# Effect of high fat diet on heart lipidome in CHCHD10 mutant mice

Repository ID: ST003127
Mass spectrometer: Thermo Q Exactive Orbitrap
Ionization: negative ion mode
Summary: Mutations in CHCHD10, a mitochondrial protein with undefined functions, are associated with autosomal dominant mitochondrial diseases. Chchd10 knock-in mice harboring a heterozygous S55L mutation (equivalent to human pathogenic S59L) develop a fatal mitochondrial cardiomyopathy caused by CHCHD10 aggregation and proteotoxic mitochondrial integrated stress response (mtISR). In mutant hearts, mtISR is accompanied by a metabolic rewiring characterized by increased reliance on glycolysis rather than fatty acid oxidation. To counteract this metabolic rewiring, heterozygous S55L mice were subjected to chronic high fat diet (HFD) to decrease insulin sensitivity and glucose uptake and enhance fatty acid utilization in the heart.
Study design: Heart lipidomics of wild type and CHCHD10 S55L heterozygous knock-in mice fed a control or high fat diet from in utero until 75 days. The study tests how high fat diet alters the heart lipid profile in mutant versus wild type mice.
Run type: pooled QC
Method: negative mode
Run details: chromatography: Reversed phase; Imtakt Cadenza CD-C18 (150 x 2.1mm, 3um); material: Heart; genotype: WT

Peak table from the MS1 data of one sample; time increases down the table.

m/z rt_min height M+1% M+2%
455.0290 2.00 4.1e5 - -
533.9099 2.00 4.1e5 - -
618.9763 2.00 4.0e5 - -
775.8895 2.00 4.0e5 - -
498.0314 2.00 3.8e5 - -
282.0843 2.00 3.8e5 - -
389.1311 2.00 3.8e5 - -
690.0589 2.00 3.8e5 - -
793.0913 2.00 3.7e5 - -
336.0911 2.00 3.5e5 - -
509.9687 2.00 3.4e5 - -
718.0293 2.00 3.4e5 - -
370.9392 2.00 3.4e5 - -
635.0241 2.00 3.4e5 - -
354.0263 2.00 3.3e5 - -
853.0280 2.00 3.1e5 - -
385.1476 2.00 3.1e5 - -
295.9846 2.00 3.0e5 - -
503.9765 2.00 2.9e5 - -
514.0045 2.00 2.7e5 - -
618.0664 2.00 2.6e5 - -
420.1242 2.00 2.1e5 - -
549.9217 2.00 2.1e5 - -
424.0554 2.00 2.0e5 - -
221.9841 2.00 2.0e5 - -
413.1425 2.00 2.0e5 - -
374.0363 2.00 1.9e5 - -
740.0106 2.00 1.7e5 - -
512.0081 2.00 1.0e5 - -
351.0346 2.03 8.9e5 - -
335.0608 2.03 8.2e5 - -
281.0359 2.03 7.7e5 - -
289.0677 2.03 6.5e5 - -
268.0702 2.03 4.7e5 - -
471.9865 2.03 3.8e5 - -
403.0451 2.03 3.0e5 - -
329.0858 2.03 2.9e5 - -
391.9824 2.03 2.8e5 - -
395.1318 2.03 2.4e5 - -
225.0615 2.03 2.1e5 - -
